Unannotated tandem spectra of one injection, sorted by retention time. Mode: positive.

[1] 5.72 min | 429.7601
62.9288=10
65.0379=7
67.0535=15
69.0691=10
70.0645=7
71.0486=6
71.0853=15
73.0277=6
77.0374=11
79.0533=8
81.0688=9
85.1012=6
87.0433=7
89.0592=21
91.0537=100
92.0569=9
93.0689=5
95.0844=7

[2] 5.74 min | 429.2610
62.9285=20
67.0537=21
69.0695=18
70.0645=14
71.0849=31
73.0277=15
77.0376=15
79.0535=11
81.0695=19
83.0847=12
85.1004=13
87.0435=11
89.0592=45
91.0535=100
93.0691=11
95.0845=12
109.0999=12
133.0847=10

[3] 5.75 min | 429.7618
62.9286=39
64.9264=18
67.0541=34
69.0692=43
70.0645=30
71.0485=20
71.0851=55
73.0282=24
77.0379=30
79.0538=23
81.0690=30
85.1006=24
87.0431=20
89.0592=100
91.0532=74
93.0683=17
95.0848=29
133.0862=18

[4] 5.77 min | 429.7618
62.9284=34
64.9267=18
67.0540=24
69.0691=27
70.0649=24
71.0488=20
71.0848=39
73.0280=24
77.0379=31
81.0690=24
83.0855=18
85.1004=17
87.0439=21
88.0750=17
89.0589=100
91.0536=43
95.0848=21
133.0860=28

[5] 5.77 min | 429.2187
62.9228=28
64.9206=12
67.0474=25
69.0630=23
70.0582=18
71.0419=10
71.0781=26
73.0214=15
77.0312=24
79.0459=16
81.0616=17
83.0770=11
87.0357=18
89.0510=100
91.0450=25
93.0606=13
95.0760=15
133.0732=22

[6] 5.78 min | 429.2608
62.9286=34
67.0539=32
69.0691=22
70.0646=21
71.0486=14
71.0850=27
73.0279=18
77.0379=26
79.0536=16
81.0692=19
83.0849=15
87.0439=28
88.0760=13
89.0591=100
91.0533=30
93.0691=14
95.0846=21
133.0854=25

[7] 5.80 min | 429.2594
62.9285=22
64.9269=11
67.0536=20
69.0691=17
70.0644=14
71.0486=11
71.0848=20
73.0279=15
77.0380=21
79.0534=16
81.0696=16
87.0438=19
88.0745=9
89.0593=100
91.0532=17
95.0849=13
109.1000=9
133.0849=21

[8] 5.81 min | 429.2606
60.0804=10
62.9285=20
65.0388=7
67.0533=13
69.0691=15
70.0650=10
71.0490=8
71.0851=17
73.0273=11
77.0375=14
81.0693=9
87.0435=15
89.0592=100
91.0539=13
93.0687=8
95.0844=9
109.1003=7
133.0849=23

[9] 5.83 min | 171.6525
60.0801=15
62.9284=19
64.9260=10
65.0386=8
67.0535=17
69.0691=13
70.0644=12
71.0847=14
73.0281=9
77.0384=13
79.0535=12
81.0688=14
87.0433=13
89.0590=100
91.0537=12
95.0850=9
109.0998=8
133.0851=21

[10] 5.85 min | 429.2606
60.0807=19
62.9284=13
64.9267=6
67.0537=16
69.0692=14
70.0655=10
71.0484=7
71.0851=12
77.0379=12
79.0539=10
81.0691=11
83.0846=6
87.0438=13
89.0592=100
91.0536=10
95.0848=10
109.1005=7
133.0852=17

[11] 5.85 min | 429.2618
60.0806=18
62.9285=13
67.0540=14
69.0692=13
70.0651=9
71.0852=11
77.0381=12
79.0538=7
81.0690=11
83.0844=8
87.0433=10
88.0745=7
89.0593=100
91.0539=12
93.0694=7
95.0846=9
109.1001=7
133.0851=19

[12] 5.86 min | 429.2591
60.0806=13
62.9285=14
64.9265=8
67.0536=14
69.0693=11
70.0652=12
71.0488=8
71.0846=13
77.0378=10
79.0536=9
81.0689=7
83.0851=8
87.0436=11
89.0591=100
91.0533=8
95.0842=8
109.0998=8
133.0855=20

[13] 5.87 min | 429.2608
60.0803=13
62.9282=15
64.9266=7
67.0535=14
69.0693=13
70.0647=11
71.0485=6
71.0849=11
73.0281=9
77.0375=10
79.0536=7
81.0694=11
85.1001=6
87.0434=11
89.0591=100
91.0541=9
95.0846=9
133.0853=17

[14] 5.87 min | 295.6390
60.0800=8
62.9281=11
67.0537=12
69.0691=14
70.0649=9
71.0845=14
73.0273=8
77.0382=13
79.0535=7
81.0699=9
83.0844=7
87.0432=11
89.0592=100
91.0539=7
93.0684=6
95.0843=9
105.0695=6
133.0849=17

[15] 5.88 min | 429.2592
60.0803=8
62.9283=12
64.9266=6
67.0535=13
69.0695=15
70.0653=8
71.0851=14
73.0278=6
77.0377=8
79.0535=8
81.0693=11
83.0846=7
85.1011=6
87.0434=11
89.0592=100
91.0536=12
95.0850=11
133.0853=14

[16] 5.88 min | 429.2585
60.0804=7
62.9285=13
67.0538=14
69.0695=18
70.0651=11
71.0847=18
73.0279=8
77.0380=10
79.0538=8
81.0691=11
83.0846=10
85.1002=9
87.0438=11
89.0591=100
91.0534=8
95.0846=10
109.1000=8
133.0854=15

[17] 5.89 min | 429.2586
60.0805=8
62.9283=13
67.0535=15
69.0694=16
70.0643=10
71.0487=7
71.0853=22
73.0280=9
77.0378=11
79.0530=7
81.0685=10
83.0855=7
85.1012=7
87.0438=11
89.0591=100
91.0535=8
95.0846=9
133.0853=16

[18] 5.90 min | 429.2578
62.9284=16
67.0538=14
69.0695=18
70.0654=10
71.0483=7
71.0852=16
73.0282=10
77.0376=11
79.0535=8
81.0693=9
83.0848=11
87.0432=10
88.0751=6
89.0592=100
91.0536=9
93.0694=6
95.0850=10
133.0856=14

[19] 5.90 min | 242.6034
62.9227=18
64.9206=6
67.0471=14
69.0628=20
70.0584=13
71.0417=8
71.0779=20
73.0208=10
77.0306=13
79.0454=9
81.0610=12
83.0762=10
87.0351=14
89.0503=100
91.0450=12
95.0751=10
109.0889=7
133.0723=14

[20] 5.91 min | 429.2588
60.0804=7
62.9286=15
64.9267=8
67.0535=18
69.0696=24
70.0641=15
71.0849=21
73.0278=14
77.0385=13
81.0691=14
83.0852=11
85.1004=11
87.0434=14
89.0591=100
91.0539=13
93.0690=11
95.0849=10
133.0853=15

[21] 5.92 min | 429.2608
62.9284=21
64.9265=9
67.0536=25
69.0692=21
70.0649=17
71.0486=12
71.0852=26
73.0277=13
77.0383=15
79.0535=11
81.0691=12
83.0850=10
85.1002=12
87.0428=17
89.0592=100
91.0539=14
95.0847=14
133.0849=17

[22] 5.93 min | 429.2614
60.0797=10
62.9282=26
67.0536=16
69.0694=31
70.0651=20
71.0483=9
71.0850=27
73.0279=16
77.0385=16
79.0537=13
81.0688=18
83.0851=11
85.1008=14
87.0432=17
89.0593=100
91.0537=16
95.0849=12
133.0856=15

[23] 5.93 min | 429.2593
62.9285=22
64.9265=10
67.0535=20
69.0693=20
70.0649=16
71.0851=27
73.0277=16
77.0379=17
79.0534=15
81.0695=17
83.0850=10
85.1006=11
87.0433=19
88.0746=9
89.0591=100
91.0538=13
95.0847=12
133.0849=18

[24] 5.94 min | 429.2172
62.9223=24
64.9202=11
67.0469=20
69.0625=23
70.0573=14
71.0779=32
73.0203=12
77.0307=15
79.0458=13
81.0611=15
83.0771=11
85.0920=11
87.0347=12
89.0505=100
91.0448=13
95.0754=18
109.0894=10
133.0719=17

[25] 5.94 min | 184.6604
62.9285=28
67.0537=25
69.0693=28
70.0644=18
71.0489=12
71.0853=35
73.0277=22
77.0384=21
79.0535=16
81.0695=24
83.0848=14
85.1002=19
87.0433=23
89.0587=100
91.0534=16
95.0844=16
109.1000=12
133.0851=19

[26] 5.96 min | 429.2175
62.9219=34
64.9199=18
67.0469=28
69.0623=33
70.0577=20
71.0416=19
71.0779=34
73.0206=16
77.0303=28
79.0462=18
81.0612=20
83.0762=17
85.0921=19
87.0347=26
89.0502=100
91.0452=23
95.0751=19
133.0722=29

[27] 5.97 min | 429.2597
62.9283=30
67.0537=27
69.0696=27
70.0651=23
71.0483=17
71.0852=39
73.0276=25
77.0381=23
79.0537=13
81.0690=23
83.0848=16
85.1009=15
87.0433=19
88.0751=13
89.0590=100
91.0534=16
95.0847=19
133.0858=19

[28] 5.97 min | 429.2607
62.9286=33
64.9266=14
67.0535=31
69.0691=21
70.0649=18
71.0481=15
71.0851=41
73.0281=22
77.0378=26
79.0537=15
81.0692=19
85.1003=14
87.0429=22
89.0590=100
91.0533=19
95.0846=22
109.1003=13
133.0849=27

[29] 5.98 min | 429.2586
62.9285=31
64.9267=16
67.0536=29
69.0692=25
70.0650=15
71.0496=16
71.0851=42
73.0282=24
77.0381=16
79.0539=17
81.0688=21
83.0849=16
87.0431=16
89.0589=100
91.0533=16
93.0694=15
95.0850=14
133.0852=20

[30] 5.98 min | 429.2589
62.9285=33
67.0534=26
69.0692=29
70.0651=22
71.0485=17
71.0852=36
73.0280=24
77.0379=22
79.0530=17
81.0692=26
83.0849=15
85.1004=16
87.0429=17
89.0589=100
91.0535=19
95.0843=16
109.1007=15
133.0853=21

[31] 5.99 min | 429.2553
62.9285=27
64.9269=14
67.0537=26
69.0694=29
70.0643=18
71.0851=34
73.0278=21
77.0379=21
79.0535=15
81.0694=22
83.0849=13
85.1003=15
87.0434=24
89.0588=100
91.0537=17
95.0845=18
109.1006=13
133.0858=15

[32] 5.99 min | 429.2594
60.0805=12
62.9284=30
67.0535=24
69.0691=26
70.0646=16
71.0851=33
73.0280=18
77.0381=22
79.0539=11
81.0692=19
83.0845=16
85.1006=15
87.0429=18
89.0589=100
91.0539=17
93.0687=11
95.0849=19
133.0849=16

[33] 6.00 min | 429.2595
62.9285=32
64.9263=14
67.0535=18
69.0696=26
70.0647=18
71.0849=36
73.0281=23
77.0382=18
79.0536=16
81.0693=19
83.0846=14
85.1005=19
87.0437=20
89.0590=100
91.0537=17
95.0844=16
109.1001=12
133.0850=18

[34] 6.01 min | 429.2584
62.9283=22
67.0536=20
69.0694=21
70.0649=12
71.0483=11
71.0853=37
73.0275=21
77.0382=14
79.0532=10
81.0690=14
83.0853=14
85.1004=13
87.0433=13
89.0591=100
91.0532=13
95.0847=15
133.0856=19
186.2204=10

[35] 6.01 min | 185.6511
62.9226=26
67.0472=18
69.0627=24
70.0581=20
71.0418=15
71.0783=55
73.0210=21
77.0307=20
79.0463=12
81.0617=15
85.0926=23
87.0353=16
89.0508=100
91.0447=18
93.0602=11
95.0763=13
109.0904=11
133.0721=21

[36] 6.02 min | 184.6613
62.9284=29
67.0538=26
69.0692=27
70.0647=22
71.0488=14
71.0850=69
73.0279=18
73.0642=11
77.0378=19
79.0541=15
81.0690=18
83.0850=13
85.1006=28
87.0434=16
89.0589=100
91.0538=15
95.0847=16
133.0854=21

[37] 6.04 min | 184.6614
62.9285=32
64.9269=13
67.0538=24
69.0694=25
70.0646=19
71.0848=58
73.0282=20
73.0641=21
77.0383=20
81.0695=16
83.0853=10
85.1003=21
87.0432=20
89.0592=100
91.0543=16
95.0848=18
109.1002=13
133.0854=19

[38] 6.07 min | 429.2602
60.0442=14
62.9284=25
64.9270=12
67.0538=19
69.0691=22
70.0649=13
71.0487=15
71.0851=49
73.0280=16
73.0639=18
77.0381=13
81.0693=14
85.1004=17
87.0433=19
89.0592=100
91.0535=17
95.0849=13
133.0861=19

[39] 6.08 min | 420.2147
60.0380=13
62.9225=26
67.0467=28
69.0623=22
70.0578=15
71.0409=18
71.0782=40
73.0208=20
77.0304=17
79.0458=16
81.0610=16
83.0770=13
85.0922=18
87.0346=18
89.0505=100
91.0456=15
95.0759=21
133.0725=19

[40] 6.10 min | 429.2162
60.0378=14
62.9221=33
64.9206=13
67.0470=25
69.0632=30
70.0584=19
71.0415=15
71.0782=32
73.0209=25
77.0305=20
81.0610=17
85.0923=20
87.0350=16
89.0503=100
91.0446=15
93.0596=14
95.0755=21
133.0723=18

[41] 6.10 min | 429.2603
62.9287=42
64.9268=17
67.0537=33
69.0694=32
71.0488=21
71.0851=36
73.0278=22
73.0642=15
77.0380=29
81.0692=26
83.0850=18
85.1003=17
87.0434=22
88.0754=17
89.0592=100
91.0538=26
95.0851=20
133.0846=25

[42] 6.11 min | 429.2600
60.0439=16
62.9283=27
67.0537=23
69.0691=28
70.0648=22
71.0853=35
73.0280=18
77.0378=18
79.0537=20
81.0694=19
85.1006=16
87.0435=23
89.0591=100
91.0532=20
95.0846=23
105.0683=14
133.0849=18
283.2621=14

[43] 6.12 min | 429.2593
60.0445=27
62.9285=32
64.9261=16
67.0536=25
69.0691=25
70.0648=17
71.0480=18
71.0848=37
77.0383=22
79.0538=16
81.0687=24
83.0849=17
85.1004=18
87.0436=17
89.0591=100
91.0536=20
95.0848=20
133.0857=27

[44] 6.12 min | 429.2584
60.0438=39
62.9285=38
67.0535=25
69.0690=31
70.0648=24
71.0477=28
71.0849=44
73.0278=22
77.0380=29
79.0543=18
81.0693=25
83.0852=20
85.1003=19
87.0441=20
89.0592=100
91.0536=25
95.0855=19
133.0855=27

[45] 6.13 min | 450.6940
60.0439=54
62.9283=32
67.0535=29
69.0694=31
70.0647=21
71.0483=16
71.0855=40
73.0274=16
77.0380=33
79.0535=15
81.0692=19
83.0848=14
85.1004=14
87.0433=16
89.0595=100
91.0540=20
95.0850=23
133.0851=20

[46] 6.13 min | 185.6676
60.0437=85
62.9284=31
64.9265=15
67.0543=25
69.0698=28
70.0650=24
71.0486=19
71.0848=34
73.0274=20
77.0385=26
81.0690=24
83.0848=18
85.1005=20
87.0435=22
89.0592=100
91.0535=18
95.0849=20
133.0854=24

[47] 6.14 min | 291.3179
60.0441=100
62.9287=37
64.9264=17
67.0534=24
69.0692=29
70.0645=23
71.0488=19
71.0848=37
73.0277=16
77.0383=28
81.0690=23
83.0848=18
87.0438=19
89.0592=98
91.0539=20
95.0848=22
109.1004=15
133.0857=22

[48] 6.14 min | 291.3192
60.0439=100
62.9285=23
64.9266=10
67.0538=20
69.0696=21
70.0653=17
71.0487=13
71.0851=32
73.0276=10
77.0379=27
81.0694=16
83.0848=11
85.1001=12
87.0437=12
89.0591=81
91.0536=14
95.0846=18
133.0857=20

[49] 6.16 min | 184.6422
60.0381=89
62.9224=26
67.0473=16
69.0626=20
70.0582=18
71.0419=20
71.0779=26
73.0209=19
77.0302=27
79.0459=10
81.0611=17
85.0924=12
87.0348=17
89.0504=100
91.0449=19
95.0753=16
107.0734=10
133.0720=24

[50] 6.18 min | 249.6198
60.0440=38
62.9284=27
64.9265=12
67.0539=23
69.0694=25
70.0645=13
71.0481=15
71.0849=28
73.0283=18
77.0377=23
81.0692=15
83.0848=12
85.1004=10
87.0435=17
89.0593=100
91.0536=14
95.0845=15
133.0853=25

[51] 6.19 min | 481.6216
60.0441=18
62.9285=21
64.9265=8
67.0538=18
69.0694=19
70.0651=11
71.0490=13
71.0847=22
73.0282=12
77.0378=15
81.0691=15
85.1011=11
87.0435=15
89.0590=100
91.0539=9
95.0848=16
109.1004=11
133.0854=22

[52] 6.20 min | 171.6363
60.0384=17
62.9224=18
64.9202=9
67.0478=14
69.0629=15
70.0585=10
71.0418=12
71.0783=22
73.0212=12
77.0309=12
81.0616=13
83.0770=10
87.0353=17
89.0508=100
91.0444=11
93.0605=9
95.0756=13
133.0722=27

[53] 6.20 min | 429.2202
60.0382=14
62.9228=18
67.0477=15
69.0633=15
70.0581=11
71.0422=10
71.0789=23
73.0216=9
77.0311=12
79.0463=9
81.0617=12
85.0929=9
87.0355=15
89.0512=100
91.0454=11
93.0604=8
95.0762=9
133.0727=28

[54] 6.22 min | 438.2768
60.0437=9
62.9279=13
67.0535=12
69.0695=13
70.0650=9
71.0487=8
71.0850=16
73.0279=9
77.0379=12
79.0534=8
81.0696=7
83.0851=8
87.0433=12
89.0592=100
91.0530=10
95.0847=9
109.1003=6
133.0850=27

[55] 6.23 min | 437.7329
60.0384=7
62.9220=11
67.0471=10
69.0622=9
70.0575=7
71.0414=7
71.0778=15
73.0205=8
77.0301=9
79.0459=8
81.0613=9
85.0914=6
87.0344=12
88.0664=6
89.0504=100
91.0446=7
95.0749=8
133.0720=25

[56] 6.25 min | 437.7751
60.0445=5
62.9282=9
64.9264=5
67.0536=8
69.0695=8
70.0653=6
71.0484=5
71.0849=13
73.0275=7
77.0380=7
81.0689=7
85.1003=5
87.0436=9
89.0592=100
90.0620=5
91.0539=6
95.0845=7
133.0850=19

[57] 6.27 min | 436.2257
60.0384=4
62.9226=9
64.9211=4
67.0476=6
69.0632=7
70.0578=5
71.0425=5
71.0787=10
73.0209=5
77.0310=5
81.0617=6
83.0773=5
87.0354=9
89.0510=100
91.0453=7
95.0763=6
109.0904=4
133.0731=15

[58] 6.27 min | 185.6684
60.0444=4
62.9284=9
67.0537=8
69.0691=7
70.0650=4
71.0483=5
71.0847=10
77.0380=7
81.0697=8
83.0850=5
85.1005=4
87.0434=8
89.0592=100
90.0622=5
91.0542=6
93.0688=5
95.0849=8
133.0851=17

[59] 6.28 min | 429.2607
60.0444=5
62.9285=10
67.0536=5
69.0692=8
70.0647=5
71.0486=5
71.0849=12
73.0281=5
77.0378=7
79.0539=4
81.0692=7
83.0844=4
87.0432=8
89.0592=100
91.0537=6
95.0844=6
109.1004=5
133.0850=16

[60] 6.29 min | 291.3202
62.9285=9
64.9266=4
67.0537=7
69.0692=8
70.0643=5
71.0483=4
71.0850=10
73.0277=4
77.0378=6
79.0535=4
81.0690=7
85.1007=7
87.0434=9
89.0592=100
90.0626=4
91.0537=6
95.0842=5
133.0852=15

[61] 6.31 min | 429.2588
62.9283=9
64.9270=5
67.0537=8
69.0694=7
70.0648=7
71.0851=13
73.0278=5
77.0378=7
79.0534=5
81.0695=6
83.0844=5
85.1008=6
87.0432=9
89.0594=100
90.0627=4
91.0535=7
95.0846=7
133.0851=13

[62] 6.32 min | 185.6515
62.9226=10
64.9210=5
67.0476=8
69.0634=9
70.0586=9
71.0424=6
71.0785=14
73.0213=7
77.0310=8
81.0621=8
83.0775=5
85.0930=6
87.0356=8
89.0513=100
91.0457=8
93.0610=5
95.0764=8
133.0731=12

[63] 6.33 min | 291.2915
62.9222=13
64.9197=6
67.0469=12
69.0626=11
70.0583=8
71.0415=7
71.0782=14
73.0204=7
77.0304=10
79.0455=6
81.0613=11
83.0767=7
85.0921=7
87.0349=11
89.0503=100
91.0444=8
95.0752=8
133.0715=15

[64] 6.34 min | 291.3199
62.9286=13
67.0539=10
69.0695=9
70.0647=9
71.0484=6
71.0847=16
77.0381=9
79.0532=7
81.0690=10
83.0845=6
85.1009=7
87.0434=10
89.0593=100
91.0535=8
95.0850=9
105.0687=6
109.1005=6
133.0857=14

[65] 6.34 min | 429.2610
60.0448=6
62.9285=13
67.0540=10
69.0695=14
70.0650=8
71.0487=7
71.0854=12
73.0280=7
77.0381=11
79.0534=7
81.0695=11
83.0847=6
85.1005=8
87.0435=10
89.0591=100
91.0540=8
95.0847=8
133.0848=14

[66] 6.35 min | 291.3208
62.9285=15
67.0538=13
69.0691=12
70.0646=9
71.0487=9
71.0850=18
73.0282=9
77.0380=10
79.0530=8
81.0691=12
85.1004=9
87.0431=12
89.0592=100
90.0625=7
91.0534=7
95.0845=12
109.1007=8
133.0856=15

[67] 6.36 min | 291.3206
60.0446=8
62.9285=18
64.9261=8
67.0533=14
69.0693=18
70.0649=11
71.0482=8
71.0849=19
73.0276=9
77.0379=12
79.0530=10
81.0694=11
83.0846=11
87.0427=12
89.0593=100
91.0531=12
95.0848=9
133.0850=15

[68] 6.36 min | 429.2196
62.9225=16
67.0470=13
69.0626=13
71.0418=9
71.0782=20
73.0206=8
77.0307=12
79.0460=9
81.0615=13
83.0765=9
85.0924=10
87.0354=13
89.0507=100
91.0447=12
93.0601=9
95.0755=13
109.0894=9
133.0728=14

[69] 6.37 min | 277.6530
62.9284=20
67.0535=17
69.0693=18
70.0647=15
71.0490=11
71.0849=28
73.0280=12
77.0378=14
79.0539=11
81.0692=16
83.0847=11
85.1003=14
87.0432=11
89.0591=100
91.0537=11
95.0848=14
109.1000=10
133.0848=15

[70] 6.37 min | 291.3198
60.0443=10
62.9284=17
67.0535=16
69.0689=15
70.0642=10
71.0852=20
73.0278=10
77.0380=14
79.0538=9
81.0692=18
83.0849=12
87.0437=13
89.0593=100
91.0528=13
93.0689=9
95.0849=14
109.1000=10
133.0851=16

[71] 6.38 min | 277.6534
60.0442=10
62.9284=18
64.9262=10
67.0537=20
69.0690=18
70.0651=12
71.0485=12
71.0850=26
73.0276=10
77.0380=13
79.0535=11
81.0696=17
87.0429=13
89.0592=100
91.0536=14
95.0847=18
109.0996=10
133.0859=17

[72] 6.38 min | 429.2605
62.9283=21
67.0538=17
69.0694=19
70.0650=10
71.0484=11
71.0848=30
73.0283=14
77.0382=12
79.0535=11
81.0693=16
83.0852=13
85.1004=10
87.0432=19
89.0590=100
91.0532=16
95.0850=15
109.0999=11
133.0860=14

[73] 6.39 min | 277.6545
62.9286=20
67.0536=24
69.0692=21
70.0650=19
71.0480=11
71.0853=25
73.0275=12
77.0383=12
79.0535=9
81.0691=20
83.0852=14
85.1000=11
87.0431=16
89.0592=100
91.0533=19
93.0692=10
95.0852=21
133.0864=17

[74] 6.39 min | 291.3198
62.9284=20
64.9267=10
67.0537=20
69.0694=25
70.0649=12
71.0483=12
71.0850=27
73.0281=12
77.0384=16
81.0690=14
83.0847=13
85.1004=13
87.0433=17
89.0590=100
91.0535=26
95.0846=21
109.1002=11
133.0851=20

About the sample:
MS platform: 6540 Q-TOF LC/MS
Study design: Each run is a single purified toxin, so there are no biological comparison groups.
Preparation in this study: Purified toxin standards analysed by reverse-phase LC-MS/MS on an Agilent 6540 Q-TOF.
Material: azaspiracid AZA-34
Run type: standard
Project: MetaboLights MTBLS599 - GNPS Marine toxins spectral database for dereplication purpose
Keywords: GNPS Metabolomics MetaboLights
MassIVE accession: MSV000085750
